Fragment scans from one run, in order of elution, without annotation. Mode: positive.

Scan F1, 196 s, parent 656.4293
large (50-100%): 181.0494 / 343.1032
medium (10-50%): 132.1043 / 187.1068 / 199.0631 / 214.1278 / 297.0695 / 311.1514 / 337.8712 / 338.2038 / 344.1038 / 351.1677 / 352.1669 / 367.2006 / 447.0070 / 486.5317 / 559.6566 / 653.2209

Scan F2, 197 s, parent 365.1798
large (50-100%): 363.1809
medium (10-50%): 146.1045 / 167.0683 / 195.1055 / 203.0670 / 210.0162 / 219.0937 / 225.0074 / 230.0776 / 231.0392 / 243.0988 / 247.1314 / 281.2243 / 310.2033 / 328.2626 / 333.6994 / 349.2004 / 363.1276

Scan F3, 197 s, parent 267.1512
large (50-100%): 191.1069 / 209.1182 / 265.1384
medium (10-50%): 99.0494 / 119.0857 / 151.0703 / 151.1096 / 162.1363 / 185.0947 / 187.1546 / 213.1249 / 221.1499 / 231.1008 / 231.1373 / 245.0468 / 249.1147 / 249.1495 / 251.2007

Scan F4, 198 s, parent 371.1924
large (50-100%): 167.0703 / 341.1372
medium (10-50%): 159.0790 / 175.0746 / 187.0756 / 189.0705 / 190.0748 / 191.0707 / 202.0737 / 229.0733 / 231.0824 / 261.0930 / 281.1161 / 309.1112 / 321.1103 / 342.1413 / 353.1337 / 369.2158

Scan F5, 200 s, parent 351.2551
large (50-100%): 167.0731 / 333.2049 / 334.2121 / 349.1640 / 349.1989
medium (10-50%): 123.0374 / 123.0616 / 167.1056 / 169.0363 / 193.0805 / 217.1203 / 233.1097 / 251.1610 / 252.1514 / 265.1362 / 290.1805 / 293.1339 / 317.1745

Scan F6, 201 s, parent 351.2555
large (50-100%): 185.1162 / 235.0946 / 293.1338 / 349.1973
medium (10-50%): 107.0522 / 113.0759 / 151.0965 / 176.0907 / 184.1209 / 207.1417 / 211.0981 / 213.1048 / 231.0784 / 249.1452 / 263.1360 / 305.1122 / 312.0831 / 318.2249

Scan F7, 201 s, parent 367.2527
large (50-100%): 365.1361
medium (10-50%): 251.1259 / 252.1230 / 253.1407 / 309.1668 / 349.1970 / 365.1929
small (0-10%): 119.0843 / 183.1036 / 185.1083 / 205.1263 / 207.0623 / 209.1133 / 243.1063 / 271.0548 / 291.1575 / 338.1087 / 356.1331

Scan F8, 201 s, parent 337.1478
large (50-100%): 335.1821
medium (10-50%): 109.1006 / 145.0992 / 151.0784 / 155.1025 / 182.0854 / 192.0513 / 197.0360 / 208.0986 / 209.1181 / 234.0895 / 250.0531 / 255.0899 / 271.0548 / 313.0463 / 318.1906 / 321.1720 / 335.1277

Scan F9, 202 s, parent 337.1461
large (50-100%): 335.1825
medium (10-50%): 181.0468 / 191.0523 / 241.1230 / 257.1007 / 285.0952 / 285.1858 / 302.1767 / 317.1585 / 322.1653 / 335.1216
small (0-10%): 215.0408 / 238.1040 / 259.1708 / 279.0809 / 297.1207 / 319.2221 / 331.1361

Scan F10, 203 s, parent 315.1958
large (50-100%): 149.0595 / 279.1363
medium (10-50%): 105.0336 / 115.0544 / 150.0629 / 211.0745 / 225.0892 / 280.1429 / 297.1514
small (0-10%): 116.0616 / 127.0780 / 145.0680 / 147.0784 / 199.0731 / 212.0876 / 237.0886 / 261.1284 / 281.1820

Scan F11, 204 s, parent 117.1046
large (50-100%): 89.0599 / 101.0594 / 103.0519 / 115.0721 / 115.0955

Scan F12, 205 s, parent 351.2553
large (50-100%): 349.2006
medium (10-50%): 119.0865 / 128.0632 / 191.0562 / 203.1270 / 208.0899 / 221.1053 / 227.1448 / 228.1528 / 251.1294 / 290.2143 / 299.1360 / 307.1375 / 315.1949 / 317.6752 / 333.1915 / 343.9245 / 349.1617

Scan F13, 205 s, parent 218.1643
large (50-100%): 201.1120
medium (10-50%): 111.0438 / 129.0547
small (0-10%): 121.0626 / 127.0571 / 128.0654 / 135.0756 / 147.0621 / 152.0373 / 157.1197 / 159.0346 / 178.0645 / 183.1013 / 184.1030 / 202.0679 / 202.1133 / 203.1205 / 208.1079

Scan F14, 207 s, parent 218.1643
large (50-100%): 129.0543 / 201.1114
medium (10-50%): 101.0591 / 111.0443 / 202.1139
small (0-10%): 105.0334 / 125.0392 / 130.0539 / 139.0795 / 141.0302 / 157.0325 / 161.0432 / 165.0864 / 177.0921 / 183.1032 / 184.1049 / 203.1179 / 207.7660

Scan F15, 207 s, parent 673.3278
large (50-100%): 181.0496
medium (10-50%): 151.0388 / 182.0520 / 199.0603 / 313.0897 / 331.1515 / 343.1037
small (0-10%): 140.0475 / 153.0524 / 163.0750 / 200.0674 / 221.1101 / 239.0498 / 287.1267 / 313.1438 / 325.0913 / 343.1525 / 344.1054

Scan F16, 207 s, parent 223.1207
large (50-100%): 89.0617 / 105.0318 / 109.0297 / 111.0855 / 116.0574 / 133.1013 / 142.0663 / 151.1193 / 152.0765 / 161.0929 / 179.0971 / 184.0600 / 189.0541 / 189.0951 / 203.0839 / 207.1371 / 214.1248 / 219.0629

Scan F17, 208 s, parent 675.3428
large (50-100%): 151.0394 / 313.0917
medium (10-50%): 137.0589 / 152.0432 / 169.0488 / 181.0506 / 295.0858 / 314.0914 / 365.1371
small (0-10%): 133.0635 / 163.0759 / 203.1076 / 221.1189 / 263.1068 / 295.1377 / 337.1080 / 343.1021 / 421.1790

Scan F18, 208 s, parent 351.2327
large (50-100%): 171.0648 / 181.1339 / 349.1967
medium (10-50%): 111.0445 / 127.0056 / 139.0381 / 154.1203 / 155.0332 / 162.0700 / 170.0549 / 185.1135 / 192.0992 / 225.1112 / 253.1056 / 255.1057 / 278.2147 / 349.1285 / 349.1638

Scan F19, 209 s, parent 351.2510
large (50-100%): 139.0384 / 154.1222 / 155.0352 / 170.0555 / 171.0652 / 181.1318 / 225.1118 / 349.2018
medium (10-50%): 111.0461 / 123.0471 / 127.0391 / 155.1272 / 158.1147 / 186.1102 / 197.0781 / 321.3039 / 333.2008 / 349.1631

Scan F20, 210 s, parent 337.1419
large (50-100%): 335.1827
medium (10-50%): 95.0874 / 121.0993 / 123.0837 / 133.0520 / 176.0760 / 177.0551 / 187.0827 / 195.0943 / 206.8956 / 217.0735 / 231.1388 / 259.8756 / 261.1543 / 301.2228 / 305.1366 / 317.1740 / 321.2148

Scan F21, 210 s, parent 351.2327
large (50-100%): 111.0448 / 170.0575 / 225.1150 / 349.1970
medium (10-50%): 119.0865 / 120.0792 / 154.1202 / 155.1243 / 167.1107 / 171.0667 / 181.1338 / 185.1199 / 221.0770 / 251.1516 / 304.1814 / 316.2346 / 333.2068 / 334.2206

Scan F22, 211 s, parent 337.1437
large (50-100%): 335.1837
medium (10-50%): 118.0581 / 134.0769 / 141.0925 / 151.0509 / 182.0934 / 186.0344 / 188.0467 / 197.1045 / 206.0614 / 222.0554 / 230.1453 / 239.0910 / 288.1113 / 317.2005 / 319.1228 / 332.2480 / 335.1512

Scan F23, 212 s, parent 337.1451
large (50-100%): 317.1196 / 335.1471 / 335.1828
medium (10-50%): 106.9802 / 109.0654 / 111.0427 / 133.0497 / 141.0892 / 154.0790 / 171.1076 / 179.1099 / 185.0346 / 213.0467 / 238.1284 / 241.1571 / 275.0763 / 278.1351 / 321.1648

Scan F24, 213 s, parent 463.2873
large (50-100%): 107.0493 / 283.1697 / 307.1667 / 349.1790
medium (10-50%): 131.0473 / 144.0551 / 145.0630 / 187.1108 / 189.1266 / 251.1221 / 308.1728 / 319.1686 / 331.1679 / 350.1807 / 373.1798 / 391.1902 / 409.2010 / 410.2019

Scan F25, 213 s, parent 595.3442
large (50-100%): 307.1686
medium (10-50%): 107.0502 / 131.0494 / 133.0494 / 283.1700 / 308.1739 / 349.1796 / 361.1762 / 379.1888 / 391.1927 / 409.1982
small (0-10%): 187.1096 / 295.1035 / 325.1769 / 362.1875 / 373.1810 / 374.1815 / 410.2001

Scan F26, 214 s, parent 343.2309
large (50-100%): 163.0755
medium (10-50%): 105.0330 / 164.0778 / 213.1221 / 266.1829 / 291.1940 / 307.1628 / 311.2175
small (0-10%): 127.0827 / 131.0490 / 145.0753 / 167.0927 / 171.1080 / 194.0985 / 204.0938 / 211.1356 / 211.1760 / 247.1310

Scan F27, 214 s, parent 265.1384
large (50-100%): 173.0593 / 205.0852 / 217.0859
medium (10-50%): 115.0545 / 145.0649 / 147.0420 / 156.0544 / 174.0630 / 190.0619 / 203.0713 / 206.0908 / 235.0946 / 263.1243
small (0-10%): 117.0690 / 128.0621 / 157.0615 / 159.0824 / 191.0700

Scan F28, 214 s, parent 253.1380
large (50-100%): 125.1069 / 153.0225 / 170.0474 / 177.1004 / 251.1594
medium (10-50%): 101.0934 / 128.0255 / 139.1147 / 142.1375 / 149.0562 / 155.0177 / 167.1236 / 172.0417 / 178.0981 / 179.0928 / 180.0173 / 184.1579 / 251.1241

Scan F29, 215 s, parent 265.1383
large (50-100%): 173.0599 / 205.0861
medium (10-50%): 115.0541 / 145.0633 / 147.0450 / 187.0775 / 190.0607 / 191.0640 / 203.0702 / 217.0864 / 265.1412
small (0-10%): 117.0694 / 127.0542 / 155.0565 / 174.0638 / 206.0913 / 218.0874 / 235.0977

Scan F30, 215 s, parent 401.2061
large (50-100%): 167.0698 / 217.0862 / 383.1491
medium (10-50%): 205.0860 / 207.0638 / 245.1421 / 247.0959 / 330.1112 / 331.1154 / 339.1165 / 340.1266 / 351.1213 / 352.1295 / 365.2287 / 367.2134 / 371.1503 / 384.1452 / 399.1997

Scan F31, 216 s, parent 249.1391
large (50-100%): 91.0542 / 97.0974 / 109.1027 / 115.0529 / 119.0192 / 125.0881 / 125.1037 / 135.1126 / 137.0959 / 153.1253 / 154.0765 / 156.0921 / 197.0543 / 205.1519 / 208.1474 / 233.1550 / 243.0815 / 247.0876

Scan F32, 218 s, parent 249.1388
large (50-100%): 79.0952 / 88.0252 / 95.0472 / 111.0364 / 131.0847 / 133.0704 / 153.0171 / 161.1352 / 167.1390 / 184.0357 / 190.0999 / 203.0386 / 204.1450 / 219.0907 / 229.0638 / 231.1358 / 240.1116 / 247.0813

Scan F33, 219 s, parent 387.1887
large (50-100%): 319.0963 / 337.1047 / 369.1339
medium (10-50%): 167.0645 / 195.0649 / 205.0636 / 262.0589 / 263.0665 / 277.0862 / 287.0714 / 291.0997 / 294.0906 / 338.1098 / 339.1196 / 351.1203 / 357.1320 / 370.1300 / 385.2224

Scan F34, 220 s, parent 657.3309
large (50-100%): 181.0497
medium (10-50%): 149.0580 / 182.0518 / 199.0585 / 339.1624 / 343.1018 / 344.1071
small (0-10%): 95.0473 / 107.0485 / 109.0674 / 123.0074 / 175.0785 / 177.0913 / 202.0916 / 209.1267 / 315.1543 / 321.1459 / 415.1388

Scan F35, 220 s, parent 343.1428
large (50-100%): 163.0753
medium (10-50%): 105.0337 / 121.0999 / 164.0778 / 181.0494 / 183.1037 / 293.2059 / 311.2191 / 325.2186
small (0-10%): 109.0661 / 125.0977 / 143.1079 / 211.0884 / 271.1663 / 275.2026 / 307.1926 / 309.2153 / 341.1967

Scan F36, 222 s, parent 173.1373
large (50-100%): 155.1066
medium (10-50%): 95.0859 / 109.1008 / 113.0593 / 119.0851 / 137.0955 / 156.1098
small (0-10%): 93.0711 / 110.1073 / 117.0685 / 120.0889 / 127.1137 / 135.0802 / 136.0804 / 138.0968 / 145.0643 / 153.0933 / 173.1402

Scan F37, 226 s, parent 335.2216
large (50-100%): 120.0799 / 149.0581 / 156.1071 / 170.8119 / 203.0274 / 209.1211 / 229.0670 / 244.2083 / 245.1756 / 297.1507 / 333.1669 / 333.1971
medium (10-50%): 121.0880 / 175.1449 / 190.8410 / 193.0917 / 217.1176 / 327.1830

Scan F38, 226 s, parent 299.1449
large (50-100%): 237.0910 / 279.1370 / 297.1488
medium (10-50%): 165.0697 / 182.0678 / 189.0698 / 191.0864 / 194.0751 / 199.0752 / 211.0748 / 218.0742 / 223.0749 / 238.0944 / 250.0969 / 251.1014 / 261.1289 / 263.1674 / 280.1421

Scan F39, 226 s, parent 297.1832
large (50-100%): 279.1364
medium (10-50%): 99.0795 / 191.0896 / 199.0740 / 209.1160 / 211.0738 / 212.0781 / 218.0719 / 223.0759 / 237.0906 / 238.0954 / 261.1269 / 280.1387 / 295.1906
small (0-10%): 194.0698 / 210.1221 / 262.1285 / 263.1642

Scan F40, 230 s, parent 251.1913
large (50-100%): 233.1503 / 249.1464
medium (10-50%): 105.0331 / 117.0320 / 123.1166 / 131.0506 / 133.1072 / 137.0733 / 145.0980 / 153.0885 / 179.0058 / 195.0666 / 197.0137 / 219.0349 / 222.1208 / 229.0278 / 232.0801 / 233.0777

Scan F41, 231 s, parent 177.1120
large (50-100%): 105.0340
medium (10-50%): 106.0375 / 123.0427 / 175.1472
small (0-10%): 97.0014 / 109.0342 / 117.0684 / 119.0868 / 124.0417 / 125.0436 / 129.0190 / 131.0896 / 133.1015 / 134.0331 / 144.0449 / 147.0317 / 164.9995 / 165.0452

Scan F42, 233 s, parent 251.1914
large (50-100%): 119.0864 / 156.0647 / 159.1164 / 223.0817 / 249.1478
medium (10-50%): 91.0580 / 108.0977 / 119.0517 / 133.1001 / 137.0958 / 140.1437 / 143.0848 / 153.0687 / 195.0831 / 211.0546 / 213.1366 / 222.1117 / 233.1565

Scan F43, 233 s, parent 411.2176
large (50-100%): 217.0804 / 275.1950 / 349.1322 / 351.1378 / 409.2243
medium (10-50%): 113.0653 / 187.1534 / 193.1274 / 209.1564 / 216.1457 / 223.0798 / 300.1134 / 303.1523 / 373.2253 / 374.2286 / 391.2518 / 395.2008 / 409.1840

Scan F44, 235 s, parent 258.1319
large (50-100%): 105.0332 / 163.0758
medium (10-50%): 125.0926 / 164.0780 / 215.1706 / 217.0813 / 221.1518 / 223.1264 / 239.1298 / 240.1273 / 256.2695
small (0-10%): 120.8439 / 178.0937 / 180.0040 / 202.0397 / 214.9723 / 225.1439 / 236.0846

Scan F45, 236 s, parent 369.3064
large (50-100%): 367.2088
medium (10-50%): 257.1359 / 259.2029 / 277.2156 / 334.2086 / 351.2531
small (0-10%): 94.0766 / 123.0373 / 245.1360 / 249.1473 / 251.1641 / 253.1185 / 254.1159 / 256.1325 / 261.0982 / 267.1606 / 352.2272 / 353.2047

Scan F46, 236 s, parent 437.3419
large (50-100%): 435.2361 / 435.2690
medium (10-50%): 97.0621 / 109.0591 / 141.0963 / 197.1157 / 227.0460 / 227.1260 / 251.1594 / 293.1789 / 303.1834 / 329.1745 / 344.6551 / 359.2767 / 394.2054 / 401.2484 / 419.1263 / 419.2512

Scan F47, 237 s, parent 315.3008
large (50-100%): 149.0602 / 212.2003
medium (10-50%): 105.0326 / 213.2043
small (0-10%): 116.0618 / 125.0525 / 127.1110 / 133.1025 / 143.0801 / 144.1166 / 152.0594 / 153.0762 / 173.0591 / 187.1100 / 212.0583 / 221.1675 / 265.1201 / 313.1613

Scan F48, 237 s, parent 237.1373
large (50-100%): 105.0334 / 163.0749
medium (10-50%): 106.0384 / 111.1161 / 125.0236 / 137.0610 / 143.0849 / 170.0045 / 177.1239 / 180.8907 / 185.1028 / 191.1734 / 195.0777 / 195.0999 / 215.1269 / 218.1088 / 219.0972 / 220.1370

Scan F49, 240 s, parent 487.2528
large (50-100%): 325.1437
medium (10-50%): 177.0542 / 261.1096 / 326.1466 / 485.2328
small (0-10%): 107.0503 / 133.0613 / 135.0110 / 146.0349 / 148.0481 / 163.0412 / 163.0770 / 245.1319 / 249.1471 / 327.1509 / 447.1696 / 451.2892 / 485.1644

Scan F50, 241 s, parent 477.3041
large (50-100%): 163.0748
medium (10-50%): 105.0333 / 239.1278 / 261.1092
small (0-10%): 106.0361 / 111.0323 / 125.0948 / 164.0773 / 165.0858 / 240.1325 / 245.1385 / 399.2471 / 439.2279 / 445.2444 / 457.2399 / 459.2383 / 475.2153 / 475.2683

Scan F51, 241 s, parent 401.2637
large (50-100%): 125.0978 / 213.1129 / 227.1280
medium (10-50%): 127.0766 / 129.0529 / 131.0841 / 157.0864 / 175.0921 / 189.1136 / 198.0717 / 209.0721 / 223.0967 / 230.1093 / 347.2203 / 349.2269 / 365.2214 / 366.2394 / 399.2310

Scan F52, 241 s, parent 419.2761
large (50-100%): 227.1282 / 231.1226 / 245.1380 / 401.2183
medium (10-50%): 97.0653 / 157.0857 / 191.0675 / 213.1108 / 214.1134 / 232.1262 / 246.1367 / 261.1116 / 286.1317 / 363.1237 / 383.2048 / 384.2125 / 402.2171 / 403.2191

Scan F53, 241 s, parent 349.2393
large (50-100%): 211.1338 / 251.1267 / 258.1005 / 293.1748
medium (10-50%): 105.0722 / 121.1020 / 133.0979 / 139.1111 / 149.0950 / 155.1089 / 195.1084 / 202.9876 / 219.1378 / 233.0715 / 243.1405 / 254.1128 / 273.1847 / 347.1865

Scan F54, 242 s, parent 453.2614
large (50-100%): 433.2041 / 451.2686
medium (10-50%): 123.0219 / 167.1031 / 193.1358 / 212.9859 / 252.1136 / 261.1089 / 265.1071 / 288.1080 / 292.8693 / 331.1653 / 419.2730 / 434.2062 / 435.2162 / 435.3139 / 450.1823 / 451.1917

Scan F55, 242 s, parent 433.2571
large (50-100%): 155.0701
medium (10-50%): 99.0447 / 111.0427 / 113.0595 / 123.0822 / 137.0597 / 173.0807 / 217.1091 / 245.1401 / 279.1906 / 303.1385 / 311.0522 / 315.1323 / 389.1790 / 401.2202 / 413.2259 / 414.2212 / 431.2068

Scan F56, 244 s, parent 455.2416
large (50-100%): 261.1070 / 453.2096
medium (10-50%): 123.0484 / 163.0784 / 171.0432 / 189.1253 / 191.1032 / 193.1248 / 224.1523 / 231.1009 / 267.1507 / 301.2480 / 310.1789 / 315.1142 / 337.6702 / 338.1571 / 405.2607 / 452.2695

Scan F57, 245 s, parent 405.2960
large (50-100%): 217.1431 / 245.1405 / 387.2390
medium (10-50%): 125.0950 / 171.1016 / 199.1281 / 227.1295 / 369.2305 / 370.2307 / 388.2416
small (0-10%): 97.1024 / 126.0964 / 143.1094 / 218.1508 / 228.1317 / 246.1392 / 389.2425 / 403.2048

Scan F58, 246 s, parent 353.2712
large (50-100%): 351.2140
medium (10-50%): 99.0448 / 122.1040 / 133.0979 / 147.0771 / 151.0715 / 151.1047 / 183.1010 / 195.0943 / 197.1269 / 205.1235 / 210.0997 / 212.0930 / 222.0970 / 266.0630 / 317.2467 / 335.1769 / 337.1661

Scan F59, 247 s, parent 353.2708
large (50-100%): 351.2137
medium (10-50%): 109.0280 / 165.0251 / 173.1794 / 179.1061 / 183.0687 / 188.1040 / 209.1175 / 225.1386 / 229.1060 / 277.0382 / 277.2168 / 318.1894 / 321.1792 / 333.2419 / 335.2176 / 338.6903 / 346.6551

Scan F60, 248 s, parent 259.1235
large (50-100%): 105.0331 / 163.0744 / 164.0782 / 207.1323 / 225.1525
medium (10-50%): 125.0970 / 133.1002 / 144.1404 / 153.0171 / 165.0838 / 184.0762 / 188.9312 / 191.0497 / 206.1014 / 223.0759 / 240.1220 / 243.2396 / 245.0714

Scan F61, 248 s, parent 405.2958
large (50-100%): 387.2371
medium (10-50%): 171.1009 / 217.1429 / 227.1249 / 245.1389 / 246.1444 / 369.2294 / 388.2381
small (0-10%): 172.1022 / 189.1171 / 218.1440 / 228.1354 / 233.1534 / 285.1649 / 293.2039 / 313.2007 / 370.2309 / 389.2426

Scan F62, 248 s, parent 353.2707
large (50-100%): 351.2149
medium (10-50%): 97.0602 / 117.0685 / 123.0418 / 127.1154 / 133.0982 / 150.1359 / 151.1169 / 160.0794 / 205.1149 / 223.1323 / 225.1595 / 262.1789 / 303.1801 / 315.7044 / 332.1212 / 333.2036 / 335.2265

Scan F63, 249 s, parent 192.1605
large (50-100%): 119.0497
medium (10-50%): 91.0542 / 105.0331 / 106.0725 / 120.0536 / 158.0933 / 190.1275
small (0-10%): 93.0707 / 109.1028 / 113.0569 / 117.0686 / 128.0318 / 135.0826 / 147.1181 / 167.9755 / 175.0291 / 179.0849 / 190.0644

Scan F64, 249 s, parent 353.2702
large (50-100%): 351.2164
medium (10-50%): 91.0638 / 105.0701 / 115.0551 / 118.0841 / 119.0909 / 125.0948 / 133.1003 / 134.1000 / 144.0474 / 175.1118 / 178.9944 / 181.1262 / 186.0183 / 191.0662 / 199.1477 / 299.1328 / 333.2093

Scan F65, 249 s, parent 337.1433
large (50-100%): 335.1804
medium (10-50%): 122.0755 / 137.0261 / 154.0815 / 161.0873 / 165.0558 / 173.1358 / 179.0636 / 180.0921 / 207.1480 / 227.1450 / 233.1414 / 239.1883 / 245.1631 / 279.1372 / 281.0084 / 292.2045 / 295.0819

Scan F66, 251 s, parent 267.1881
large (50-100%): 106.0404 / 187.1426 / 212.0873 / 249.1924 / 265.1448
medium (10-50%): 91.0580 / 93.0592 / 97.0680 / 99.0408 / 105.0681 / 111.0092 / 121.1042 / 122.0821 / 145.0993 / 201.1674 / 236.1111 / 243.0940 / 247.1127

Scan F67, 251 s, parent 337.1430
large (50-100%): 114.0761 / 285.9488 / 335.1808
medium (10-50%): 113.9615 / 119.0844 / 133.1025 / 152.0643 / 157.0998 / 159.0321 / 159.0823 / 173.0670 / 221.1029 / 223.1205 / 236.1597 / 239.1790 / 292.1994 / 301.1410 / 301.1789

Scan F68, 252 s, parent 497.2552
large (50-100%): 261.1097
medium (10-50%): 259.0948 / 262.1127 / 437.1761
small (0-10%): 108.0523 / 117.0707 / 125.0952 / 138.0942 / 160.9948 / 225.1416 / 261.0782 / 307.1885 / 331.6613 / 337.1990 / 462.3329 / 465.2533 / 495.2210 / 495.2801

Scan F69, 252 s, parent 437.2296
large (50-100%): 377.1565
medium (10-50%): 105.0681 / 117.0694 / 142.0790 / 208.0685 / 226.0944 / 235.1324 / 295.1536 / 378.1609 / 435.2699
small (0-10%): 133.1013 / 149.1023 / 160.0852 / 313.1555 / 317.1378 / 353.6835 / 408.8390 / 421.2623

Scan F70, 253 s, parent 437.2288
large (50-100%): 377.1564 / 435.2459 / 435.2726
medium (10-50%): 105.0690 / 227.1257 / 229.1358 / 235.1330 / 245.1368 / 246.1429 / 247.1422 / 269.1204 / 283.1717 / 295.1561 / 317.1335 / 378.1574 / 417.2342 / 434.2301 / 434.2608

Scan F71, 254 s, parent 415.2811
large (50-100%): 171.1021 / 189.1117 / 227.1291 / 397.2202
medium (10-50%): 125.0963 / 153.0565 / 167.0736 / 172.1027 / 175.1113 / 228.1320 / 235.1316 / 245.1039 / 251.1949 / 263.1264 / 361.2382 / 379.2406 / 398.2166 / 413.2127

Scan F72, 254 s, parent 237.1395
large (50-100%): 163.0755
medium (10-50%): 105.0336 / 115.0750
small (0-10%): 97.0641 / 106.0375 / 109.0259 / 117.0886 / 125.0970 / 145.0634 / 147.0651 / 155.0877 / 158.0233 / 164.0752 / 171.0977 / 200.1418 / 209.0623 / 218.1431 / 227.0539

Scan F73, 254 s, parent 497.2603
large (50-100%): 259.0934 / 261.1096
medium (10-50%): 260.0974 / 262.1133
small (0-10%): 104.0596 / 115.0529 / 117.0719 / 155.0580 / 179.1016 / 277.1844 / 309.2026 / 359.2602 / 439.1915 / 443.3089 / 459.2739 / 461.3120 / 494.2083 / 494.2739

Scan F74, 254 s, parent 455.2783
large (50-100%): 239.1245
medium (10-50%): 153.0196 / 205.0767 / 211.0895 / 240.1261 / 246.1353 / 247.1425 / 267.1197 / 309.1503 / 398.2188 / 452.2773 / 453.2347 / 453.2779 / 453.3334
small (0-10%): 137.0587 / 159.9336 / 249.1799 / 257.0978

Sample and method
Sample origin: Homo sapiens
Instrument: maXis
This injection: material: skin swab
Title: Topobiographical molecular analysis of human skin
